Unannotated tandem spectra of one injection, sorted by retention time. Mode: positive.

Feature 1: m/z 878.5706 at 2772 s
184.0160 <84>
287.1223 <156>
292.7618 <93>
460.5627 <41>
594.3833 <78>
597.6517 <61>
616.4623 <58>
617.6135 <50>
618.6807 <396>
623.4517 <44>
649.5392 <44>
676.5546 <60>
704.6652 <56>
734.4791 <72>
791.5570 <359>
792.6137 <55>
793.6409 <1000>
794.6999 <117>
796.9387 <60>
818.7449 <226>
819.7049 <96>
833.3099 <57>
834.9422 <76>
836.2174 <55>
837.6610 <46>
843.8337 <86>
860.8156 <572>
869.6865 <55>

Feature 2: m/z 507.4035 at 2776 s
95.0854 <47>
109.1007 <47>
121.1000 <32>
123.1163 <35>
164.1068 <91>
181.1335 <48>
222.8440 <33>
271.0470 <30>
304.0681 <32>
336.3619 <74>
346.8674 <35>
390.4090 <157>
427.6914 <33>
431.4498 <42>
432.4530 <38>
472.4510 <132>
489.3286 <38>
489.4771 <1000>
490.4916 <188>

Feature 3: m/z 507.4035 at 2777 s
449.8720 <47>
471.4869 <35>
489.5145 <1000>
490.5476 <251>

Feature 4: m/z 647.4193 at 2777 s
479.2339 <56>
535.2966 <529>
591.3585 <1000>
647.4216 <867>

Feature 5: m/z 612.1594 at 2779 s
152.1859 <79>
202.7901 <72>
223.0636 <738>
225.0425 <177>
251.7667 <64>
267.0061 <67>
274.3069 <69>
275.0113 <67>
281.0504 <685>
285.0105 <141>
297.0828 <111>
299.0606 <393>
301.0634 <85>
311.2940 <1000>
341.1065 <70>
355.0692 <988>
356.0714 <83>
357.0685 <233>
402.9914 <64>
442.2079 <66>
457.9364 <83>
546.6343 <69>
550.3362 <158>
600.0438 <96>

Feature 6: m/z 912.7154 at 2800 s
286.9957 <753>
289.2366 <60>
296.9396 <54>
369.3625 <109>
469.4164 <79>
528.2347 <53>
563.4510 <64>
598.3485 <55>
610.4724 <67>
630.3474 <61>
652.5450 <1000>
713.7676 <76>
726.6242 <176>
727.6675 <167>
750.8748 <59>
772.6441 <70>
793.6890 <349>
810.5869 <60>
825.7510 <94>
827.5805 <221>
828.5132 <139>
852.1573 <109>
852.9033 <107>
853.6577 <100>
855.0151 <157>
893.6524 <98>
894.9310 <325>
895.7562 <239>

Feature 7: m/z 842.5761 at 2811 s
184.0648 <120>
264.3102 <116>
393.1728 <75>
437.4462 <103>
462.8595 <94>
463.5065 <185>
483.3290 <61>
487.3399 <164>
518.6629 <100>
577.2665 <71>
643.6578 <94>
657.6917 <537>
701.6502 <100>
726.8790 <229>
730.7187 <61>
741.5871 <1000>
756.6837 <62>
757.6576 <61>
764.7060 <62>
767.5891 <117>
768.6489 <411>
769.4960 <67>
771.6684 <87>
782.9783 <94>
783.5858 <214>
800.1328 <121>
812.5039 <72>
824.7427 <643>

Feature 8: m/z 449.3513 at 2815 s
85.1086 <332>
86.0194 <142>
99.0394 <274>
100.0706 <124>
141.0334 <900>
142.0276 <641>
143.0452 <176>
148.9549 <83>
150.0196 <71>
150.9121 <37>
289.0596 <454>
290.1557 <1000>
291.1471 <896>
307.1194 <96>
308.1943 <202>
309.2642 <238>
393.2586 <31>
430.5174 <46>
431.4249 <202>

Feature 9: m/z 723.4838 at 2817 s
146.9816 <117>
184.0733 <44>
540.4737 <1000>
664.4661 <400>

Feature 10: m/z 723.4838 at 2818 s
540.5507 <48>
664.5381 <1000>

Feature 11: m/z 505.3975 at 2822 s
165.1127 <182>
227.2596 <204>
248.1892 <132>
277.2257 <452>
299.2034 <294>
301.2903 <114>
303.1925 <141>
318.3656 <361>
385.4762 <425>
407.4697 <441>
408.3515 <82>
431.5307 <94>
433.5104 <532>
441.3525 <196>
444.4582 <251>
446.4028 <442>
451.6638 <97>
454.6929 <244>
459.3600 <92>
462.3144 <95>
470.3253 <326>
486.8475 <631>
488.4023 <1000>
497.3817 <422>

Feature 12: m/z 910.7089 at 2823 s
94.9506 <67>
114.1487 <65>
151.0981 <63>
178.9220 <64>
184.0715 <104>
205.1703 <64>
283.0183 <1000>
284.0210 <237>
285.0265 <97>
309.3102 <61>
311.2939 <81>
385.4149 <74>
588.3680 <72>
591.7461 <65>
593.2892 <65>
628.5366 <111>
638.0219 <61>
650.5047 <96>
904.4084 <74>

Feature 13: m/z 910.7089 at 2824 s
282.9657 <435>
284.1923 <177>
285.0106 <60>
356.9799 <56>
441.1006 <66>
463.4297 <74>
519.3701 <65>
627.2522 <65>
628.6488 <160>
629.7585 <65>
648.6389 <191>
649.5518 <242>
650.6219 <1000>
651.5917 <334>
711.7944 <69>
722.7931 <68>
725.7156 <51>
726.6580 <82>
736.2575 <66>
764.0231 <74>
798.7282 <100>
802.9716 <88>
834.8695 <48>
850.6381 <154>
866.5724 <69>
892.7123 <193>
893.6880 <189>
898.5010 <152>

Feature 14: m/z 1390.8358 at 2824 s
381.3391 <257>
512.3729 <185>
642.6761 <78>
662.7990 <139>
682.6881 <225>
694.3633 <120>
696.7686 <76>
707.0938 <112>
713.4333 <84>
724.6958 <96>
757.2000 <75>
778.8473 <220>
781.4933 <210>
811.9645 <98>
863.7814 <89>
875.2092 <71>
975.7938 <130>
1026.7153 <151>
1043.1754 <275>
1062.3577 <278>
1124.7053 <480>
1137.8824 <374>
1246.7196 <194>
1247.7557 <303>
1263.5576 <502>
1320.6355 <1000>
1330.0486 <157>
1358.0248 <118>

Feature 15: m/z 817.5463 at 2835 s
203.1387 <56>
219.1082 <1000>
526.3358 <122>
576.3494 <146>
632.4755 <135>
688.3672 <295>
743.2531 <70>
744.5121 <835>
799.8018 <46>

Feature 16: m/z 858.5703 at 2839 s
183.9994 <451>
219.2231 <135>
282.9631 <209>
317.7576 <205>
485.4994 <166>
503.2610 <141>
521.3233 <268>
576.4594 <186>
592.4456 <232>
596.4407 <169>
597.5971 <208>
598.6143 <775>
602.4318 <145>
651.5748 <149>
659.7048 <358>
673.6065 <981>
686.5297 <137>
760.8516 <151>
771.7142 <264>
776.4545 <170>
782.6166 <129>
784.6119 <154>
799.5396 <1000>
800.8387 <391>
826.6508 <174>
840.0780 <507>
840.9710 <703>
841.9424 <252>

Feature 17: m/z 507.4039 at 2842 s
95.0849 <1000>
107.8748 <422>
109.1008 <995>
123.1167 <714>
219.2079 <467>
284.9471 <443>
462.5034 <589>
479.7591 <503>

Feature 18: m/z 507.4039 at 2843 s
125.0526 <30>
207.2274 <36>
323.2819 <38>
327.3668 <43>
365.3697 <30>
377.0315 <32>
387.2986 <32>
391.4613 <52>
401.1844 <38>
409.3574 <55>
431.4500 <37>
433.0659 <57>
435.4381 <50>
445.4445 <36>
447.3662 <134>
448.3672 <54>
449.8310 <92>
461.4311 <80>
462.4638 <85>
465.3232 <49>
471.5477 <111>
479.8428 <32>
488.4829 <91>
489.4644 <1000>
490.4308 <182>
499.2717 <36>

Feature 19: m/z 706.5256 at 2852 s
184.0730 <1000>
185.0767 <240>
186.0775 <110>

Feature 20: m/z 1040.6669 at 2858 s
518.6183 <35>
536.5936 <296>
554.5942 <66>
698.5242 <38>
860.7273 <208>
878.7034 <85>
1022.6987 <1000>
1023.8102 <42>

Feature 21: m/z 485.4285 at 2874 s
97.1015 <169>
99.9117 <142>
102.1009 <138>
112.1351 <148>
171.0054 <267>
216.2308 <159>
296.3317 <330>
300.3265 <563>
308.9267 <123>
329.1718 <578>
330.1754 <932>
343.1880 <490>
344.1909 <781>
367.2772 <160>
373.1922 <211>
400.1660 <138>
416.8918 <147>
429.2529 <1000>
466.4991 <363>
483.1140 <183>

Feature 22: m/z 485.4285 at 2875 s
177.2206 <46>
329.2039 <84>
330.3201 <77>
344.3430 <103>
345.3020 <49>
353.3495 <38>
359.3933 <69>
399.3779 <42>
411.4275 <69>
424.4867 <71>
425.3589 <169>
426.3383 <80>
428.6754 <40>
429.3311 <350>
430.4352 <90>
444.3031 <49>
449.5246 <73>
466.8251 <178>
467.5063 <1000>
468.5295 <258>

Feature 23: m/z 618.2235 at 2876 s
265.2892 <63>
281.3181 <77>
308.1467 <57>
309.3419 <60>
313.2458 <54>
417.5000 <69>
477.2406 <67>
483.2307 <50>
486.5188 <72>
498.5611 <56>
517.6006 <85>
525.3721 <100>
544.5828 <51>
545.4680 <65>
555.7366 <119>
556.6565 <64>
557.5249 <217>
558.5349 <129>
559.6332 <194>
560.6235 <243>
561.5719 <53>
575.6356 <81>
581.6554 <127>
582.6631 <69>
597.0434 <71>
599.7166 <960>
600.5880 <1000>
601.5832 <250>

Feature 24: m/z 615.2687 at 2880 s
239.1908 <312>
240.2638 <105>
241.2653 <80>
270.2303 <38>
327.2976 <281>
328.3225 <285>
329.3424 <45>
340.1045 <56>
341.1631 <47>
342.0061 <124>
596.5667 <67>
598.1409 <1000>

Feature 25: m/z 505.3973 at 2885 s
123.0735 <45>
155.0316 <34>
164.9490 <62>
238.2448 <33>
250.2076 <37>
271.0811 <48>
321.3372 <41>
333.2085 <45>
335.2643 <41>
362.3633 <55>
367.1544 <31>
372.3393 <44>
403.2946 <41>
404.4596 <54>
423.3389 <114>
431.2896 <132>
433.5227 <73>
445.5218 <128>
447.3256 <113>
450.9391 <34>
455.5363 <36>
463.3475 <55>
464.3461 <36>
470.4800 <33>
475.4227 <43>
487.4651 <1000>
488.3549 <418>
497.0621 <242>

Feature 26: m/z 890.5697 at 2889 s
98.9779 <58>
118.9163 <65>
143.9445 <55>
163.2121 <62>
184.0716 <104>
187.8089 <73>
190.9847 <64>
219.9114 <56>
286.9898 <1000>
287.9923 <117>
586.6307 <79>
700.3291 <66>
743.7354 <73>
855.3734 <64>
869.8912 <65>
882.0206 <67>

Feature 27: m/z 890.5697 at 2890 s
287.0131 <1000>
288.0941 <106>
393.2486 <49>
472.0978 <59>
480.5683 <62>
578.5350 <51>
585.8497 <83>
603.5897 <55>
608.4614 <253>
625.7189 <51>
626.7751 <86>
628.1259 <62>
628.7684 <47>
630.6461 <143>
648.7057 <78>
649.6623 <129>
705.6978 <96>
728.7845 <93>
744.6906 <84>
789.6980 <54>
803.7028 <171>
805.9103 <54>
830.8288 <92>
846.8567 <52>
871.9729 <60>
872.7950 <333>
873.8373 <171>
881.6825 <58>

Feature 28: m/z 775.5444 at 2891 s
184.0731 <1000>
185.0768 <124>
339.2893 <111>
576.5049 <34>
590.5197 <36>

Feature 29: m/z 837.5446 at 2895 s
184.0732 <1000>
185.0762 <131>
243.7245 <56>
258.7942 <80>
264.2612 <81>
265.2472 <83>
268.1526 <65>
305.0403 <68>
339.2887 <196>
345.1825 <179>
481.1656 <229>
522.0934 <81>
577.5107 <65>
622.1970 <57>
651.5044 <69>
652.5344 <201>
693.4272 <105>
769.9443 <60>

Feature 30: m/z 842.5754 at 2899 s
184.0116 <332>
236.0882 <237>
325.2144 <112>
462.3433 <87>
463.3573 <93>
464.4223 <93>
478.4788 <122>
546.7192 <109>
562.2089 <130>
657.7537 <673>
659.4816 <87>
684.4182 <160>
711.7929 <95>
719.4957 <114>
741.4595 <371>
742.6438 <107>
755.5381 <254>
768.6299 <986>
780.0468 <119>
782.7546 <188>
783.8508 <87>
784.7257 <176>
785.6431 <109>
807.8071 <104>
808.6714 <132>
810.8941 <88>
824.6964 <1000>
825.6193 <109>

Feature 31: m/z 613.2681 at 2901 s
239.1745 <497>
269.2155 <32>
327.3200 <427>
340.0328 <225>
341.4031 <38>
594.5971 <104>
596.1519 <1000>

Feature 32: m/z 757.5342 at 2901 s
155.0099 <63>
184.0728 <1000>
185.0765 <337>
186.0773 <242>
339.2888 <79>

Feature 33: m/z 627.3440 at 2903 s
132.9774 <136>
145.0367 <257>
159.0800 <166>
161.1034 <147>
173.0243 <222>
175.0922 <133>
185.0907 <140>
201.1077 <244>
203.0214 <338>
215.1515 <213>
229.2068 <182>
239.1486 <196>
297.2396 <222>
313.3122 <600>
315.2400 <275>
339.2580 <1000>
340.3587 <233>
341.2862 <769>
342.2698 <594>
343.2660 <231>
345.3773 <148>
371.3458 <888>
567.3499 <132>
569.5026 <183>
571.5163 <173>
585.1531 <138>
609.5785 <515>
610.4940 <241>

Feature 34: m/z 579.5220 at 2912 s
121.0283 <50>
123.0879 <81>
135.0063 <128>
136.0367 <58>
137.1085 <82>
149.0586 <63>
150.0486 <44>
151.1401 <86>
152.1289 <48>
163.1579 <45>
165.0741 <72>
221.2029 <66>
222.1554 <50>
239.2187 <468>
240.1909 <385>
247.2019 <162>
248.2018 <201>
265.2302 <940>
266.2321 <1000>
267.2343 <149>
321.2959 <174>
322.2744 <238>
323.2809 <118>
324.3932 <54>
504.5854 <228>
505.5513 <65>
522.6905 <56>
561.5650 <167>

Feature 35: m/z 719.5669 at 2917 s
184.0082 <1000>
701.6656 <171>

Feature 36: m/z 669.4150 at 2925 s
295.2850 <104>
307.2797 <59>
312.3512 <60>
340.0045 <123>
433.1806 <51>
436.7521 <70>
439.4778 <72>
469.3904 <91>
475.3598 <89>
491.5609 <50>
513.3881 <61>
530.0046 <75>
545.4969 <235>
570.2785 <81>
571.4371 <90>
580.6640 <60>
593.6437 <80>
595.5577 <97>
607.8031 <67>
608.7064 <86>
609.7267 <70>
611.5562 <1000>
613.5146 <453>
624.8066 <76>
633.7058 <97>
650.6503 <192>
651.7203 <762>
652.6809 <218>

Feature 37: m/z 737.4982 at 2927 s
184.0504 <684>
185.0534 <265>
195.0330 <65>
378.4581 <81>
435.3341 <80>
461.0968 <60>
464.3697 <157>
482.4053 <768>
483.3436 <813>
499.3606 <60>
552.6086 <520>
591.5053 <88>
595.5709 <219>
596.5613 <1000>
607.1810 <67>
619.5366 <56>
639.5768 <287>
643.6797 <75>
649.7016 <90>
661.3550 <60>
677.5730 <288>
678.6153 <379>
679.6492 <371>
691.5672 <68>
701.8475 <82>
718.6634 <268>
719.6453 <770>
720.7346 <163>

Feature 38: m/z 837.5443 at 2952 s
101.8786 <57>
149.0585 <56>
184.0730 <1000>
185.0762 <137>
207.1096 <55>
287.8735 <56>
290.0283 <86>
607.2904 <81>
652.5330 <174>
671.0843 <63>
696.5327 <69>

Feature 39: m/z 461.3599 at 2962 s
83.1090 <58>
85.0499 <377>
99.0626 <430>
113.0245 <103>
141.0652 <806>
148.9722 <153>
155.1001 <665>
289.1633 <953>
301.2590 <33>
303.1167 <1000>
307.2002 <381>
321.2122 <325>
443.4696 <48>

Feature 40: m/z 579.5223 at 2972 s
123.0268 <97>
135.0190 <140>
136.0508 <72>
137.0316 <104>
149.0577 <98>
151.0341 <110>
163.1376 <92>
165.0780 <73>
237.1465 <127>
238.1523 <124>
239.1906 <519>
240.1677 <427>
247.1745 <181>
248.2032 <193>
265.2001 <951>
266.2045 <1000>
267.1968 <167>
268.2040 <60>
295.2985 <102>
304.2645 <68>
321.2741 <299>
322.2719 <439>
323.3136 <103>
504.5349 <337>
505.4806 <88>
522.5549 <61>
560.5487 <66>
561.5364 <178>

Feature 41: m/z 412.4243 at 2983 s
300.9923 <77>
352.3907 <36>
384.4385 <39>
394.4435 <1000>
395.3640 <145>

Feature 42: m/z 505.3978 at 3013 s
241.1483 <61>
281.2238 <74>
282.1905 <61>
283.1487 <48>
291.3404 <38>
359.2363 <49>
367.2862 <40>
417.3674 <32>
445.4192 <45>
447.3636 <90>
469.5045 <93>
473.3228 <76>
477.4056 <36>
487.5503 <1000>
488.4040 <188>
489.1299 <93>
497.1184 <60>

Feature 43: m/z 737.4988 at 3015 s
184.0289 <1000>
184.9959 <84>
639.5438 <480>
679.5292 <106>
719.7456 <41>

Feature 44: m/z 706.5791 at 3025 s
124.9997 <38>
184.0732 <1000>
185.0768 <278>
186.0776 <225>

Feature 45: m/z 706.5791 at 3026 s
184.0018 <1000>
185.0239 <298>
186.0009 <192>
687.6978 <58>
688.6938 <84>

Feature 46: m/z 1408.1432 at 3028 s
686.7611 <31>
703.8417 <962>
704.7372 <1000>
705.6827 <232>
717.7129 <32>
718.7505 <43>
886.2148 <51>
886.9685 <583>
887.7948 <705>
888.7242 <228>

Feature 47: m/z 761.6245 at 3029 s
184.0057 <1000>
185.0161 <172>
576.6109 <124>
577.7874 <45>
578.6726 <34>
620.7990 <33>
663.5314 <42>
702.5653 <136>
703.7349 <117>
743.6459 <47>
744.6534 <45>

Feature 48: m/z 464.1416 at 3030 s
147.0655 <79>
149.0447 <205>
149.0625 <46>
151.0413 <74>
227.0402 <45>
326.9817 <34>
341.0168 <192>
342.0168 <160>
343.0150 <1000>
359.0272 <80>
360.0294 <100>
361.0258 <680>
431.0859 <362>

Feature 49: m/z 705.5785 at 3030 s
184.0731 <1000>
185.0767 <267>
186.0775 <118>

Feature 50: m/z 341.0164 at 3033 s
95.0866 <60>
97.0293 <53>
109.0714 <43>
123.0421 <33>
267.2810 <89>
285.3105 <103>
323.3603 <32>
324.9851 <1000>
327.0367 <33>

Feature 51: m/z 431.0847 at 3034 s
341.0588 <216>
342.0571 <283>
343.0218 <1000>
359.0159 <37>
360.0222 <48>
361.0020 <176>

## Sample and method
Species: Homo sapiens
Mass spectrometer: LTQ Orbitrap Velos
Study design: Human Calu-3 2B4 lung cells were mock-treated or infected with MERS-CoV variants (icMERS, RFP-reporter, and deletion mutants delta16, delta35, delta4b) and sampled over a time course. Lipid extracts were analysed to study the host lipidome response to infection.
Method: lipidomics, positive mode
Treatment: MERS-CoV delta35 mutant infection
Time: 7 hours
Material: Calu-3 2B4 cells
Dataset: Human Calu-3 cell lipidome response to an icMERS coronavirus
